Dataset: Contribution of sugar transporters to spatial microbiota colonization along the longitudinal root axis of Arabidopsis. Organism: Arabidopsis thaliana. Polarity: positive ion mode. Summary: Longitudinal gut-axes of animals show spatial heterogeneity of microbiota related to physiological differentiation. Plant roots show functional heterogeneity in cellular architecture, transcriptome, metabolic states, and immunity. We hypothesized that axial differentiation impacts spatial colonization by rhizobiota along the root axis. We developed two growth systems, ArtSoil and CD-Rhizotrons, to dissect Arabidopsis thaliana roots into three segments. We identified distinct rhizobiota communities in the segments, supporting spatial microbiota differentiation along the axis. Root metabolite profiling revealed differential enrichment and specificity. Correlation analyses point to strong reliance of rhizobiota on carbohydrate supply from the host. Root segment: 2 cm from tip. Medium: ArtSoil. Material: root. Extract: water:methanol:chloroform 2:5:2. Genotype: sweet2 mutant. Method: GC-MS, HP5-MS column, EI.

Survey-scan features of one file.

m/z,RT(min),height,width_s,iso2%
353.0,24.68,1.8e3,3,-
413.0,24.68,1.8e3,3,-
224.0,24.68,1.6e3,3,-
415.0,24.68,6.1e3,3,-
324.9,24.68,3.7e3,3,-
145.0,24.68,2.8e3,3,-
268.0,24.68,3.1e3,4,-
204.1,24.76,3.5e3,4,-
361.1,24.76,1.8e3,3,-
156.0,24.78,2.0e3,31,-
156.1,24.81,1.6e3,3,-
111.1,24.85,1.8e3,1,-
97.0,24.90,3.0e3,100,-
219.0,24.94,2.6e3,3,-
236.0,24.96,2.3e3,3,-
156.0,25.37,1.8e3,48,-
145.0,25.45,1.8e3,8,-
129.0,25.46,5.2e3,8,-
385.3,25.47,1.7e3,5,-
134.0,25.61,1.8e3,26,-
219.0,25.82,2.0e3,7,-
87.0,25.82,1.9e3,67,-
297.1,25.83,3.4e3,4,-
205.0,25.83,3.0e3,5,-
401.9,25.83,1.7e3,4,-
341.0,25.84,1.3e4,4,27
430.1,25.84,1.1e4,4,-
145.0,25.84,2.2e3,5,-
206.0,25.84,2.0e3,5,-
266.0,25.84,1.6e3,5,-
503.1,25.84,8.7e3,4,-
267.9,25.84,2.6e3,6,-
339.0,25.84,2.1e3,4,-
280.1,25.84,1.8e3,3,-
369.1,25.84,7.7e3,4,-
267.0,25.84,7.6e3,6,-
401.0,25.84,4.0e3,4,-
370.1,25.84,3.7e3,3,-
505.1,25.84,3.4e3,4,-
324.9,25.84,2.9e3,5,-
371.1,25.84,2.0e3,4,-
416.0,25.84,2.0e3,4,-
417.0,25.84,1.7e3,4,18
431.1,25.85,7.8e3,4,13
504.1,25.85,4.7e3,4,-
415.0,25.85,4.3e3,4,-
279.0,25.85,2.7e3,4,-
357.1,25.85,8.9e3,4,-
284.0,25.85,1.8e3,4,-
398.9,25.85,1.8e3,4,-
403.0,25.86,2.0e3,5,-
156.0,25.86,1.9e3,11,-
95.0,25.90,1.6e3,6,-
316.2,25.93,8.4e3,3,-
175.1,25.95,4.2e3,5,-
67.0,26.17,1.9e3,10,-
96.9,26.26,2.5e3,28,-
204.0,26.40,4.7e3,32,-
96.9,26.59,2.3e3,15,-
183.1,26.67,1.8e3,4,-
